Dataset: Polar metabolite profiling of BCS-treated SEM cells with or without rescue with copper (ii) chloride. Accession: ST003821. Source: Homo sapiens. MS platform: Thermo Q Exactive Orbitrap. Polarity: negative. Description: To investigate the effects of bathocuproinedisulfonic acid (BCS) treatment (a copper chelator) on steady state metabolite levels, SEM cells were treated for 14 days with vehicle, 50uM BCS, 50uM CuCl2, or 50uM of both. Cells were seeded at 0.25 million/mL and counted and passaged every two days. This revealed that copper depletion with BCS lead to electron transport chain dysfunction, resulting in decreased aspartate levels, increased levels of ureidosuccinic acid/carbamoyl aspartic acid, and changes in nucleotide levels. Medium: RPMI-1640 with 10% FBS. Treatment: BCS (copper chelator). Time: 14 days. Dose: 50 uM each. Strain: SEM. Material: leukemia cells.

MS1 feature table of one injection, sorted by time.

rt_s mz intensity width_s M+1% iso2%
574 345.083 2.3e5 10 - -
574 189.041 2.2e5 25 - -
574 407.084 2.1e5 51 - -
574 327.997 2.1e5 9 - -
574 405.068 1.9e5 18 - -
574 142.015 1.9e5 18 - -
574 343.993 1.8e5 12 - -
574 245.078 1.8e5 10 - -
574 274.029 1.8e5 16 - -
574 186.026 1.7e5 13 - -
574 159.066 1.6e5 77 - -
574 359.062 1.6e5 30 - -
574 139.004 1.6e5 22 - -
574 220.046 1.5e5 19 - -
574 170.997 1.5e5 9 - -
574 401.073 1.5e5 16 - -
574 433.062 1.4e5 6 - -
574 184.062 1.4e5 7 - -
574 202.072 1.4e5 6 - -
574 286.920 1.4e5 4 - -
574 381.105 1.3e5 10 - -
574 77.028 1.3e5 7 - -
574 230.039 1.3e5 6 - -
574 278.069 1.3e5 6 - -
574 273.061 1.3e5 9 - -
574 96.009 1.2e5 40 - -
574 283.046 1.1e5 46 - -
574 320.081 1.0e5 7 - -
574 248.078 1.0e5 7 - -
576 289.068 1.9e5 9 - -
576 357.047 1.3e5 16 - -
576 399.057 1.1e5 17 - -
576 168.028 1.6e6 15 - -
576 121.029 1.5e6 617 - -
576 383.084 3.4e5 7 17 -
576 263.041 2.8e5 26 - -
576 151.056 2.5e5 9 - -
576 190.036 2.2e5 64 - -
576 207.051 2.1e5 15 - -
576 320.011 1.8e5 11 - -
576 116.035 1.6e5 22 - -
576 333.068 1.6e5 17 - -
576 397.988 1.6e5 3 - -
576 274.057 1.5e5 13 - -
576 166.015 1.5e5 83 - -
576 293.099 1.3e5 7 - -
576 294.055 1.2e5 13 - -
576 393.068 1.2e5 15 - -
576 177.092 1.2e5 13 - -
576 363.094 1.2e5 15 - -
576 370.050 1.2e5 21 - -
576 360.971 1.1e5 4 - -
576 342.961 1.0e5 18 - -
576 279.072 1.0e5 6 - -
576 326.074 9.8e4 15 - -
576 363.057 9.8e4 18 - -
577 334.076 4.5e5 38 14 -
577 221.030 3.0e5 19 - -
577 230.078 2.7e5 10 - -
577 321.047 1.9e5 24 - -
577 157.014 1.5e5 54 - -
577 127.076 1.4e5 88 - -
577 126.020 1.3e5 39 - -
577 366.970 1.3e5 42 - -
577 498.147 1.3e5 6 - -
577 135.045 1.2e5 30 - -
577 111.045 1.2e5 21 - -
577 130.023 1.1e5 6 - -
577 330.115 1.1e5 6 - -
579 291.036 2.7e5 18 - -
579 369.047 6.8e5 21 - -
579 102.020 6.4e5 21 - -
579 227.020 3.1e5 10 - -
579 327.036 2.4e5 14 6 -
579 185.046 2.0e5 15 - -
579 135.971 1.9e5 59 - -
579 397.115 1.8e5 7 - -
579 144.111 1.6e5 359 - -
579 334.059 1.5e5 24 - -
579 256.046 1.4e5 18 - -
579 267.072 1.4e5 15 - -
579 285.025 1.3e5 18 - -
579 220.147 1.2e5 9 - -
579 364.057 1.1e5 4 - -
579 463.052 1.1e5 13 - -
579 373.042 1.0e5 10 - -
579 382.101 9.8e4 6 - -
580 659.233 1.1e5 6 - -
580 181.014 7.9e5 12 - -
580 329.112 6.6e5 8 - -
580 351.094 3.2e5 6 6 -
580 335.062 3.0e5 15 - -
580 137.024 2.9e5 22 - -
580 203.056 2.3e5 13 - -
580 139.040 1.9e5 40 - -
580 226.036 1.6e5 21 - -
580 237.004 1.1e5 7 - -
580 124.988 1.1e5 12 - -
580 201.982 1.0e5 12 - -
580 681.217 9.7e4 6 - -
582 695.249 1.3e5 7 - -
582 154.028 1.3e6 13 - -
582 245.062 3.3e5 13 - -
582 307.031 2.5e5 15 - -
582 144.030 2.3e5 45 - -
582 183.030 2.1e5 46 - -
582 337.094 1.8e5 10 8 -
582 176.035 1.4e5 9 - -
582 133.087 1.0e5 66 - -
583 275.041 1.3e6 15 11 -
583 162.041 9.7e5 31 7 -
583 168.043 6.6e5 13 - -
583 159.030 2.9e5 13 - -
583 134.046 1.6e5 7 - -
583 199.098 1.2e5 22 - -
583 534.160 1.2e5 6 - -
583 141.092 1.1e5 9 - -
585 449.108 1.1e5 9 - -
585 78.959 1.0e6 13 - -
585 130.051 7.4e5 10 - -
585 122.985 7.2e5 13 - -
585 152.012 6.3e5 13 - -
585 280.036 5.4e5 8 - -
585 178.036 2.8e5 13 - -
585 548.190 2.3e5 7 20 -
585 161.029 2.0e5 25 - -
585 218.067 1.9e5 12 - -
585 242.080 1.7e5 11 - -
585 229.959 1.6e5 30 - -
585 160.062 1.6e5 7 - -
585 228.064 1.5e5 12 - -
585 218.035 1.3e5 9 - -
585 170.009 1.1e5 9 - -
586 114.020 1.9e5 13 - -
586 343.092 1.9e5 9 - -
586 427.126 1.9e5 8 - -
586 226.049 1.4e5 9 - -
586 198.954 1.2e5 9 - -
586 180.990 1.1e5 18 - -
586 174.947 1.1e5 6 - -
586 156.030 1.1e5 7 - -
586 365.126 1.1e5 9 - -
588 283.067 3.8e5 15 13 -
588 131.035 3.1e5 24 - -
588 98.025 2.0e5 94 - -
588 88.040 1.8e5 15 - -
588 131.083 1.5e5 10 - -
588 243.051 1.4e5 16 - -
588 174.088 1.2e5 7 - -
588 152.035 1.2e5 21 - -
588 136.037 1.2e5 9 - -
588 173.082 1.1e5 18 - -
588 122.033 1.1e5 7 - -
589 194.046 1.9e5 12 - -
589 186.953 1.7e5 13 - -
589 213.186 1.3e5 28 - -
589 435.079 1.2e5 30 - -
590 293.031 1.1e5 16 - -
591 201.041 6.4e5 12 - -
591 391.089 5.3e5 27 19 -
591 199.025 3.1e5 61 - -
591 203.020 2.9e5 15 - -
591 869.194 1.3e5 6 - -
591 469.085 1.1e5 10 - -
591 708.106 1.1e5 7 - -
591 207.023 1.0e5 13 - -
592 686.125 1.0e6 10 28 14
592 259.057 2.1e5 10 - -
592 134.047 3.7e5 19 - -
592 396.970 2.9e5 10 - -
592 300.049 2.0e5 10 - -
592 689.129 1.8e5 9 20 -
592 209.009 1.7e5 10 - -
592 112.986 1.0e5 16 - -
592 332.040 9.7e4 10 - -
594 563.986 2.6e5 12 31 16
594 202.036 2.1e5 10 - -
594 232.946 1.7e5 7 - -
594 247.094 1.5e5 16 - -
594 110.991 1.4e5 30 - -
594 374.086 1.4e5 13 - -
594 197.978 1.4e5 7 - -
594 143.035 1.3e5 24 - -
595 525.037 5.9e5 16 - -
595 354.073 3.6e5 10 - -
595 502.978 3.1e5 11 - -
595 459.065 1.5e5 11 - -
595 78.959 7.5e5 10 - -
595 503.085 4.4e5 10 - -
595 858.141 3.1e5 10 - -
595 683.060 2.0e5 9 - -
595 344.024 1.9e5 7 - -
595 558.066 9.8e4 12 - -
597 198.990 1.4e6 16 - -
597 473.081 9.3e5 13 22 -
597 199.982 8.8e5 18 - -
597 99.009 6.7e5 13 - -
597 197.979 3.2e5 12 - -
597 197.057 2.4e5 12 - -
597 212.020 2.3e5 10 - -
